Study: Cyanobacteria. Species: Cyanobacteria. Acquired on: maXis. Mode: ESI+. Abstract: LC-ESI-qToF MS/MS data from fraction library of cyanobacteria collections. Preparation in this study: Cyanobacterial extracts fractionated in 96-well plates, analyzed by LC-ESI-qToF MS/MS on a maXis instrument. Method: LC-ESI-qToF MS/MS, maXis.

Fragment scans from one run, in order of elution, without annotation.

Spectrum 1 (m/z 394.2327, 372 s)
110.009=6% 130.043=6% 145.015=5% 147.078=5% 149.025=6% 152.056=5% 158.997=5% 160.053=7% 161.061=5% 167.062=11% 168.083=5% 170.087=12% 180.961=7% 183.080=7% 200.104=6% 214.112=5% 218.103=5% 233.071=6% 235.078=6% 240.117=5% 243.111=5% 249.116=6% 256.114=6% 277.095=8% 306.173=5% 347.160=7% 351.225=5% 369.139=6% 372.216=5% 391.239=6% 391.292=5% 392.186=5% 394.229=100%

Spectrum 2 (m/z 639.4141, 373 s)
65.922=2% 127.037=3% 133.088=2% 166.061=2% 176.108=2% 183.099=2% 184.074=2% 213.109=2% 287.148=3% 310.234=3% 315.030=2% 316.190=2% 327.202=2% 328.355=3% 361.201=3% 362.190=3% 363.233=3% 371.126=2% 406.331=2% 414.050=2% 419.222=2% 419.262=2% 501.152=2% 537.180=2% 537.313=2% 552.711=2% 553.294=4% 592.669=2% 594.308=2% 618.451=2% 621.149=3% 622.164=3% 632.480=2% 635.427=2% 637.404=4% 639.408=100%

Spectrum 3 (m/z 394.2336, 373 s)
125.093=7% 135.077=7% 139.073=6% 156.142=6% 165.090=5% 166.176=6% 177.112=10% 182.077=6% 192.944=7% 215.069=5% 221.041=5% 225.077=6% 227.055=6% 233.150=5% 240.112=6% 243.121=7% 262.127=6% 271.112=7% 284.140=6% 293.168=8% 321.128=5% 328.192=6% 331.054=7% 331.851=5% 339.938=5% 372.216=6% 372.377=5% 375.209=5% 377.333=5% 379.342=5% 391.238=6% 394.228=100%

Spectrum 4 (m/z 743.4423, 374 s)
131.068=8% 182.071=7% 184.077=15% 203.063=7% 217.061=6% 262.917=8% 277.199=7% 292.766=8% 308.054=8% 313.277=6% 327.151=7% 347.064=6% 351.024=6% 373.265=6% 421.274=6% 463.083=6% 522.670=8% 530.352=6% 538.781=7% 560.340=6% 599.238=7% 601.750=6% 613.593=9% 621.154=6% 639.225=6% 639.325=7% 641.284=7% 654.394=7% 658.964=6% 677.899=7% 697.491=9% 699.383=13% 740.391=6% 740.575=7% 741.057=6% 743.434=100%

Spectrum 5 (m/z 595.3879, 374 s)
127.033=6% 156.072=5% 171.068=5% 184.069=5% 186.076=4% 199.094=5% 208.891=4% 229.156=5% 257.077=5% 261.155=4% 264.957=5% 277.172=4% 294.280=6% 301.141=9% 302.130=4% 310.188=6% 315.193=4% 319.187=5% 339.215=4% 359.260=5% 360.676=5% 373.235=4% 435.215=5% 439.385=5% 439.806=5% 440.207=5% 442.134=5% 453.311=5% 465.360=4% 487.097=5% 509.268=7% 537.143=5% 537.346=5% 574.401=7% 592.409=5% 595.380=100%

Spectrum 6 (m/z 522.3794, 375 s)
104.107=5% 121.105=4% 133.097=4% 161.105=4% 166.061=4% 177.084=6% 184.072=57% 185.075=7% 186.073=5% 211.057=4% 224.054=4% 224.913=4% 227.130=4% 241.069=4% 243.135=5% 245.069=5% 247.092=4% 270.821=5% 276.235=5% 298.801=5% 339.300=5% 344.877=4% 356.069=4% 365.143=4% 378.300=4% 420.323=5% 434.899=5% 435.305=27% 435.369=4% 436.307=13% 440.500=4% 480.482=4% 501.279=5% 505.908=5% 520.834=4% 522.373=100%

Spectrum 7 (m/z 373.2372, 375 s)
111.037=6% 116.047=9% 143.006=8% 144.062=9% 174.078=10% 185.016=9% 186.081=8% 203.067=7% 224.988=11% 229.135=6% 230.115=7% 233.071=6% 246.085=8% 248.175=7% 255.159=7% 271.142=7% 273.744=8% 277.095=9% 280.206=6% 282.968=8% 291.997=8% 293.199=7% 295.070=8% 303.122=9% 306.209=8% 306.233=7% 311.195=7% 317.189=7% 335.144=8% 356.065=7% 357.219=7% 358.906=7% 371.160=17% 371.217=12% 371.257=7% 373.235=100%

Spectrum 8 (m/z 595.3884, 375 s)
142.060=4% 166.053=3% 184.073=3% 187.101=3% 215.085=3% 243.121=4% 245.100=3% 267.136=3% 284.956=3% 287.151=3% 292.161=3% 301.132=3% 303.197=3% 315.186=3% 316.091=4% 317.102=4% 321.211=4% 399.154=3% 406.781=3% 414.281=3% 419.254=4% 438.201=4% 449.239=3% 509.256=3% 512.244=3% 522.275=4% 522.420=4% 523.376=4% 533.385=3% 555.128=3% 561.311=3% 562.406=4% 567.249=3% 593.273=3% 593.347=3% 595.381=100%

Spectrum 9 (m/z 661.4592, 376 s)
105.120=8% 121.066=10% 133.084=19% 133.100=10% 134.089=13% 147.082=16% 164.110=9% 165.089=9% 177.112=27% 209.120=9% 211.141=8% 221.141=26% 224.126=10% 235.131=19% 247.205=22% 265.188=9% 273.220=8% 291.229=16% 292.239=8% 293.264=11% 303.197=9% 309.189=15% 328.005=10% 379.283=13% 417.260=8% 467.282=9% 467.325=8% 522.839=9% 535.313=9% 553.015=8% 643.149=8% 652.960=9% 658.341=8% 659.436=12% 659.956=10% 661.451=100%

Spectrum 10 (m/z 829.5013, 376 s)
118.111=5% 132.985=4% 154.127=5% 184.051=4% 184.076=4% 219.057=3% 276.232=3% 283.259=3% 291.240=4% 349.174=5% 412.214=3% 433.059=4% 435.311=5% 466.284=4% 471.922=4% 479.092=3% 509.307=4% 564.154=3% 609.120=3% 626.324=4% 683.976=3% 696.803=3% 701.482=4% 712.930=3% 757.439=3% 763.729=3% 773.479=3% 787.987=3% 807.849=4% 813.425=3% 822.150=3% 825.534=6% 826.544=3% 827.406=3% 827.524=5% 829.494=100%

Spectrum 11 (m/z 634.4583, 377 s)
116.060=10% 121.066=15% 124.074=15% 133.086=11% 147.073=11% 155.104=10% 170.083=13% 184.070=19% 215.095=16% 218.165=11% 236.178=13% 247.204=23% 248.207=10% 252.097=10% 287.144=12% 310.206=14% 323.168=11% 338.238=11% 353.209=12% 360.212=11% 367.142=11% 375.194=12% 376.174=11% 380.296=11% 390.718=15% 397.248=14% 439.389=13% 458.244=12% 484.872=11% 491.305=11% 537.304=11% 611.067=13% 617.433=37% 618.432=33% 631.332=11% 634.452=100%

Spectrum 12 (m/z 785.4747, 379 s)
155.082=4% 171.118=3% 211.005=3% 219.122=3% 226.953=4% 271.155=3% 299.200=3% 339.139=4% 359.163=3% 363.251=3% 369.250=3% 372.209=4% 443.207=4% 445.018=5% 455.929=3% 466.129=3% 478.143=3% 547.278=3% 547.385=3% 574.940=3% 578.257=3% 582.442=4% 589.331=3% 654.792=3% 660.406=3% 667.560=3% 719.417=3% 726.808=3% 752.184=3% 769.085=3% 781.517=5% 782.461=3% 783.480=4% 783.543=4% 783.808=3% 785.467=100%

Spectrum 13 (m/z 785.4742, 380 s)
169.070=3% 181.106=4% 188.104=4% 191.107=3% 215.069=2% 227.121=3% 233.071=3% 236.159=4% 249.148=3% 351.252=3% 363.211=3% 399.186=3% 405.221=4% 430.280=3% 431.118=3% 436.312=3% 447.238=3% 485.162=3% 492.846=3% 499.202=3% 558.740=3% 586.315=3% 602.531=3% 627.395=3% 631.419=2% 673.326=2% 688.000=3% 702.763=3% 738.724=3% 744.231=3% 763.833=3% 781.490=3% 782.514=3% 782.627=3% 783.487=3% 785.465=100%

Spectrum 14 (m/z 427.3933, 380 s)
74.999=2% 128.152=2% 130.159=2% 165.083=2% 169.034=2% 177.108=2% 185.129=2% 219.113=2% 227.073=2% 264.090=2% 267.181=2% 280.229=2% 287.144=2% 288.167=2% 313.275=3% 321.221=2% 324.325=100% 325.328=23% 326.334=2% 327.677=2% 328.319=2% 333.878=2% 344.219=2% 355.228=2% 359.212=2% 363.240=2% 394.808=2% 397.244=2% 407.194=2% 408.239=2% 408.706=2% 413.819=2% 418.199=2% 424.249=2% 425.239=3% 427.387=17%

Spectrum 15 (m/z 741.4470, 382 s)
121.066=5% 135.084=5% 165.126=4% 184.072=6% 219.104=5% 232.161=5% 236.144=4% 252.012=5% 282.225=6% 317.153=4% 348.207=5% 363.218=6% 363.889=4% 372.185=5% 388.204=5% 399.242=4% 410.321=5% 434.264=4% 491.071=4% 492.254=4% 538.860=5% 557.724=6% 561.745=4% 573.380=4% 603.929=5% 619.716=5% 639.421=4% 651.871=4% 693.555=4% 696.493=5% 699.895=5% 708.260=5% 714.939=6% 738.957=5% 739.447=6% 741.436=100%

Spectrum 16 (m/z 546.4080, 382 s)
121.065=48% 133.081=48% 135.079=44% 156.075=45% 163.107=48% 165.093=46% 190.140=50% 221.138=46% 223.093=44% 247.201=45% 252.050=52% 259.133=56% 259.225=47% 268.177=47% 269.150=48% 273.240=47% 309.186=46% 310.188=59% 318.839=45% 330.833=44% 403.220=91% 411.196=51% 436.291=52% 464.060=45% 467.183=46% 477.320=45% 507.256=50% 508.499=49% 510.804=50% 529.377=100% 530.386=90% 543.324=45% 543.856=49% 544.263=49% 544.340=68% 544.743=46%

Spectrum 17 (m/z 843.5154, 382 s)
184.074=6% 225.155=7% 226.947=5% 233.181=7% 234.195=5% 290.154=6% 354.898=5% 361.062=5% 380.168=6% 400.897=5% 413.297=5% 457.269=6% 480.282=6% 485.771=8% 526.034=6% 530.365=6% 584.942=5% 620.321=5% 661.449=6% 726.051=5% 732.479=6% 735.790=5% 737.113=6% 771.478=5% 771.526=7% 772.488=8% 773.478=6% 780.902=6% 788.160=6% 800.557=5% 814.679=5% 839.522=5% 839.580=5% 840.582=9% 841.548=8% 843.508=100%

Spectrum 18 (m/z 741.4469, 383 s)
139.080=2% 175.116=2% 184.069=2% 226.951=2% 243.076=2% 243.945=2% 288.928=2% 339.296=2% 345.203=5% 345.712=2% 346.206=4% 347.217=2% 363.212=3% 364.219=3% 365.223=2% 370.812=2% 373.158=2% 378.258=2% 391.202=2% 464.099=2% 511.416=2% 524.091=2% 576.296=2% 622.877=2% 627.809=2% 652.309=2% 654.344=2% 716.271=2% 730.870=2% 737.492=3% 738.432=2% 738.493=3% 739.420=3% 739.460=3% 739.883=2% 741.438=100%

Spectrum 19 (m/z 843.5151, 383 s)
158.962=4% 184.073=3% 229.081=4% 259.120=3% 260.911=3% 277.212=3% 297.090=3% 324.317=3% 395.702=3% 428.008=4% 431.065=3% 435.880=4% 438.297=4% 450.366=3% 474.364=3% 497.208=3% 541.330=3% 549.664=4% 610.329=4% 623.523=3% 627.739=3% 642.520=3% 647.332=3% 677.433=3% 748.788=3% 771.467=4% 773.971=3% 792.536=4% 798.739=3% 808.505=3% 816.334=3% 839.555=4% 840.997=3% 841.490=3% 841.582=4% 843.507=100%

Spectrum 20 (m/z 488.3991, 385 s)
75.998=13% 103.040=13% 107.050=16% 119.051=13% 144.105=16% 162.119=13% 170.096=15% 172.806=17% 188.054=15% 188.109=17% 221.046=15% 236.149=100% 253.246=12% 263.198=12% 266.216=13% 291.197=17% 310.935=13% 313.293=13% 327.286=26% 348.330=13% 361.194=14% 365.150=15% 366.163=15% 371.219=13% 374.963=12% 376.235=13% 387.150=13% 406.171=23% 407.785=14% 424.179=12% 427.399=15% 453.200=15% 476.355=13% 485.286=25% 485.357=18% 486.205=15%

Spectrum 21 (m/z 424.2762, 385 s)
177.007=8% 177.113=11% 186.057=10% 207.089=10% 233.065=8% 288.921=6% 293.216=8% 323.198=14% 324.184=8% 324.324=100% 325.332=16% 326.313=8% 329.185=10% 335.184=9% 340.246=8% 345.205=7% 356.223=8% 357.227=10% 360.151=8% 365.150=7% 377.205=8% 380.863=9% 383.232=10% 385.218=10% 399.746=7% 404.284=7% 413.787=8% 421.276=8% 422.238=5% 422.280=6% 424.272=58%

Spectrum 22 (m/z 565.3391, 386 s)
125.002=11% 137.071=10% 179.062=7% 198.145=6% 216.926=7% 233.056=8% 243.836=6% 280.832=6% 296.147=7% 303.130=8% 316.285=7% 318.082=7% 330.674=9% 336.326=6% 362.978=7% 372.055=7% 406.780=7% 409.229=7% 410.267=8% 421.707=7% 459.220=8% 478.325=8% 479.100=8% 483.383=7% 503.310=7% 503.721=7% 507.315=15% 521.479=6% 531.906=7% 535.292=7% 562.353=8% 562.404=11% 563.365=7% 563.402=7% 565.334=100%

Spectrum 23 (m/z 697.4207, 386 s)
120.078=5% 161.130=5% 183.058=4% 184.070=13% 226.953=5% 233.190=5% 243.942=5% 275.112=4% 282.978=4% 294.243=4% 301.238=5% 302.144=4% 303.196=5% 327.192=4% 355.220=9% 359.159=5% 359.211=4% 365.139=4% 369.178=4% 373.228=4% 378.846=4% 389.240=4% 413.224=5% 419.192=4% 445.337=5% 463.233=4% 467.303=7% 501.129=4% 524.268=4% 541.853=7% 563.189=5% 632.140=5% 685.976=5% 693.462=9% 694.478=5% 697.412=100%

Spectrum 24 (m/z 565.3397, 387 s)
91.070=7% 104.106=9% 166.056=6% 171.066=6% 172.096=7% 176.997=7% 212.015=7% 221.186=5% 229.066=6% 234.148=7% 264.206=7% 331.243=6% 333.241=7% 335.235=8% 347.216=5% 350.420=6% 355.220=5% 359.698=7% 412.966=9% 451.313=8% 457.720=6% 479.214=6% 479.785=7% 486.539=6% 507.334=10% 508.335=8% 512.307=6% 517.066=6% 533.326=6% 535.284=5% 538.260=10% 543.272=5% 545.301=8% 548.438=6% 560.317=7% 565.333=100%

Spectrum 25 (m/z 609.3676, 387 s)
155.064=8% 166.058=10% 180.036=9% 180.814=12% 180.961=10% 183.128=11% 184.081=12% 188.057=8% 189.044=8% 201.027=8% 216.917=7% 236.117=8% 253.195=11% 262.085=8% 272.060=10% 277.146=8% 292.937=8% 303.194=10% 323.229=8% 351.166=9% 380.176=8% 412.739=10% 457.273=8% 501.374=10% 523.253=13% 541.334=13% 541.376=10% 542.317=8% 546.353=8% 550.803=10% 551.351=13% 565.156=8% 565.345=10% 598.264=9% 606.311=8% 609.363=100%

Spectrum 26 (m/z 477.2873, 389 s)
111.046=8% 121.066=6% 131.119=5% 134.107=6% 156.040=5% 172.067=6% 190.970=6% 200.084=6% 230.146=5% 254.140=5% 260.053=6% 262.872=7% 270.140=5% 283.256=7% 290.083=6% 321.225=6% 342.825=6% 351.208=6% 391.172=13% 394.868=5% 396.951=7% 400.273=6% 402.254=5% 402.833=7% 412.194=7% 419.153=6% 433.929=7% 439.811=5% 443.873=8% 458.376=6% 468.285=6% 469.787=8% 474.395=5% 475.342=6% 475.385=9% 477.284=100%

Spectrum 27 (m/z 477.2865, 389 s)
109.066=8% 135.063=8% 140.960=6% 145.020=7% 158.108=6% 177.111=6% 188.131=7% 194.998=7% 196.106=6% 237.106=7% 263.150=7% 289.195=7% 292.893=6% 295.012=7% 345.132=7% 351.204=6% 387.711=8% 391.173=6% 405.173=6% 405.241=7% 411.318=7% 419.059=8% 419.285=13% 420.281=6% 425.103=7% 433.258=6% 434.170=8% 435.116=6% 442.742=8% 449.772=7% 451.199=9% 455.411=7% 456.746=6% 475.257=9% 475.330=7% 477.281=100%

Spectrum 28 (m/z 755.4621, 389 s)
104.106=4% 107.047=4% 175.104=5% 184.078=5% 213.072=5% 226.947=4% 305.179=4% 308.026=4% 355.221=4% 363.142=4% 379.176=4% 395.256=4% 405.209=5% 417.208=4% 441.202=4% 443.299=4% 447.415=4% 512.511=4% 533.326=4% 546.348=4% 549.245=4% 584.785=4% 623.091=4% 641.512=5% 658.546=4% 660.407=4% 664.802=4% 667.383=5% 694.751=4% 699.807=4% 718.030=4% 720.486=4% 722.426=4% 722.993=5% 753.468=6% 755.454=100%

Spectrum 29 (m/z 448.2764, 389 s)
133.086=8% 150.126=7% 170.117=9% 181.106=7% 182.978=8% 189.074=8% 207.098=8% 221.139=9% 226.949=8% 243.127=8% 267.211=9% 282.168=10% 287.141=8% 297.204=8% 318.204=9% 323.226=9% 355.157=7% 365.170=11% 368.101=8% 369.199=8% 378.208=11% 395.438=8% 400.735=8% 412.235=8% 415.206=10% 416.261=10% 422.178=8% 438.773=10% 439.678=8% 441.784=9% 445.137=8% 445.252=8% 445.302=13% 445.769=8% 446.353=15% 448.272=100%

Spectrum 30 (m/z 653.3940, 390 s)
169.018=5% 169.086=5% 178.119=6% 184.043=5% 184.071=7% 199.038=7% 199.088=5% 200.129=8% 234.962=5% 239.133=6% 241.227=6% 257.103=6% 262.921=6% 299.194=6% 306.899=7% 317.072=6% 322.936=5% 345.214=5% 347.234=6% 355.202=8% 358.971=5% 367.192=5% 367.227=6% 371.158=6% 374.247=6% 383.190=5% 393.070=6% 439.165=6% 440.751=7% 496.388=5% 511.250=5% 545.186=5% 620.476=5% 650.434=13% 651.390=7% 653.387=100%

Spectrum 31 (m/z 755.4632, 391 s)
105.118=3% 175.077=3% 184.071=3% 222.137=3% 246.120=3% 257.128=3% 293.166=3% 355.218=3% 404.685=4% 424.890=3% 463.174=3% 543.333=4% 551.263=3% 577.435=3% 593.277=3% 596.728=3% 611.255=3% 617.055=4% 635.834=3% 659.931=3% 661.886=4% 665.367=3% 672.228=3% 681.574=3% 683.451=3% 697.645=3% 699.776=3% 708.257=3% 720.366=3% 735.387=3% 743.733=3% 751.294=3% 751.513=10% 752.539=8% 753.533=3% 755.454=100%

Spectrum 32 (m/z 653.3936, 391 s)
133.105=9% 135.038=10% 147.949=12% 173.134=10% 185.073=9% 200.067=10% 203.102=8% 234.191=8% 289.240=8% 295.159=10% 320.238=9% 322.160=10% 322.278=8% 331.243=8% 345.018=8% 359.152=8% 374.259=9% 376.372=11% 382.789=8% 386.231=9% 435.282=9% 437.228=11% 456.665=13% 475.315=8% 484.304=9% 529.221=8% 558.746=9% 564.382=9% 577.019=9% 581.958=12% 588.106=8% 597.930=8% 635.463=10% 649.445=8% 650.440=11% 653.387=100%

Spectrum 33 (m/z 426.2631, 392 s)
121.064=9% 173.000=8% 184.070=8% 218.198=9% 230.107=10% 243.132=10% 252.130=8% 262.105=9% 267.273=10% 283.126=8% 288.922=8% 291.040=9% 291.098=8% 299.177=8% 301.211=8% 311.185=9% 324.325=14% 327.184=9% 329.102=15% 345.219=10% 356.899=8% 363.248=8% 366.019=12% 371.269=8% 381.124=9% 388.224=8% 389.217=10% 406.252=8% 409.294=8% 415.295=8% 421.283=11% 423.254=16% 423.754=18% 424.222=9% 424.291=8% 426.258=100%

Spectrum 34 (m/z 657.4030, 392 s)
132.098=8% 150.035=9% 184.078=9% 190.171=7% 230.171=7% 236.160=9% 274.110=8% 277.252=7% 278.197=6% 288.915=7% 304.047=6% 321.282=6% 324.232=6% 330.972=6% 340.166=7% 358.209=6% 373.235=6% 400.209=8% 402.170=7% 428.260=6% 466.826=7% 504.388=6% 568.265=7% 573.238=6% 577.669=8% 595.396=6% 597.387=11% 600.160=6% 617.431=7% 626.110=6% 632.391=8% 653.368=8% 654.387=27% 655.379=12% 655.847=8% 657.396=100%

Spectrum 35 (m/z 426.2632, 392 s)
88.948=8% 127.150=8% 133.088=7% 136.927=7% 140.066=7% 184.067=6% 188.111=9% 194.998=6% 197.094=6% 199.080=7% 199.122=6% 202.104=6% 210.090=8% 214.104=6% 216.031=6% 262.218=7% 287.195=6% 288.925=7% 299.149=7% 300.928=7% 313.267=6% 315.670=8% 320.701=7% 324.328=13% 325.326=7% 339.212=8% 357.122=8% 361.210=6% 379.230=6% 379.451=6% 385.179=6% 410.225=8% 415.778=7% 417.781=7% 423.815=6% 426.260=100%

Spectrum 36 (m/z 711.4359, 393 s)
107.971=6% 119.084=7% 207.106=9% 226.950=6% 267.100=6% 269.153=7% 290.924=6% 295.063=5% 303.145=5% 331.174=5% 345.125=7% 346.220=6% 347.213=6% 363.123=6% 382.886=7% 389.217=6% 392.248=6% 393.232=8% 439.415=6% 447.289=5% 456.389=6% 461.236=6% 468.272=5% 504.325=7% 553.311=5% 563.360=7% 576.077=5% 612.347=8% 624.931=5% 666.378=9% 673.994=5% 693.960=8% 699.486=7% 700.997=6% 709.192=6% 711.431=100%

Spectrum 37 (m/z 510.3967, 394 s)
104.107=10% 133.088=5% 133.983=4% 138.089=4% 166.102=5% 173.084=4% 183.107=4% 184.076=12% 185.067=5% 210.116=6% 225.182=4% 246.214=4% 267.103=4% 286.683=5% 298.155=4% 303.192=7% 312.228=4% 348.189=4% 365.143=4% 433.137=4% 434.306=5% 438.476=5% 451.508=4% 461.312=5% 482.242=4% 491.125=5% 497.332=4% 499.287=4% 505.143=5% 507.328=46% 507.797=8% 508.328=44% 508.375=9% 508.652=4% 508.795=6% 510.391=100%

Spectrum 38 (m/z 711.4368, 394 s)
104.106=7% 133.104=6% 146.982=5% 205.080=5% 211.031=5% 245.122=7% 278.230=6% 306.200=10% 311.244=6% 345.202=5% 358.138=5% 383.225=5% 391.237=6% 398.785=6% 400.169=5% 403.283=18% 407.235=6% 418.277=5% 431.152=5% 434.854=5% 507.288=6% 531.251=6% 599.302=6% 603.279=6% 630.865=7% 635.191=5% 669.176=5% 680.379=6% 682.977=5% 694.510=5% 695.790=5% 700.391=7% 708.521=6% 709.443=6% 709.485=6% 711.428=100%

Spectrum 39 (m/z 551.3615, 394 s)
104.105=10% 123.120=8% 130.068=9% 133.084=8% 154.053=9% 157.141=10% 161.105=9% 166.960=9% 182.028=10% 184.029=9% 184.072=97% 185.071=9% 186.152=10% 210.116=11% 215.148=10% 243.147=10% 251.138=8% 256.920=8% 276.166=9% 306.219=9% 323.111=11% 349.181=8% 368.043=8% 368.322=11% 397.173=11% 406.207=12% 407.496=8% 439.110=8% 446.349=10% 465.266=10% 482.138=10% 504.222=9% 526.998=8% 535.226=11% 549.314=12% 551.354=100%

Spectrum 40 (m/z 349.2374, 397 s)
47.990=8% 135.079=9% 137.057=7% 138.026=7% 141.125=7% 147.078=7% 148.125=7% 165.016=10% 170.127=9% 184.069=8% 191.101=7% 194.137=8% 217.119=7% 218.897=8% 225.044=9% 260.072=10% 260.245=8% 261.064=7% 269.116=8% 281.192=7% 285.100=8% 297.230=9% 299.203=8% 300.240=9% 301.206=7% 303.671=8% 309.182=8% 317.078=7% 324.263=8% 329.192=8% 338.738=8% 346.756=9% 347.176=12% 347.218=73% 347.305=7% 349.232=100%
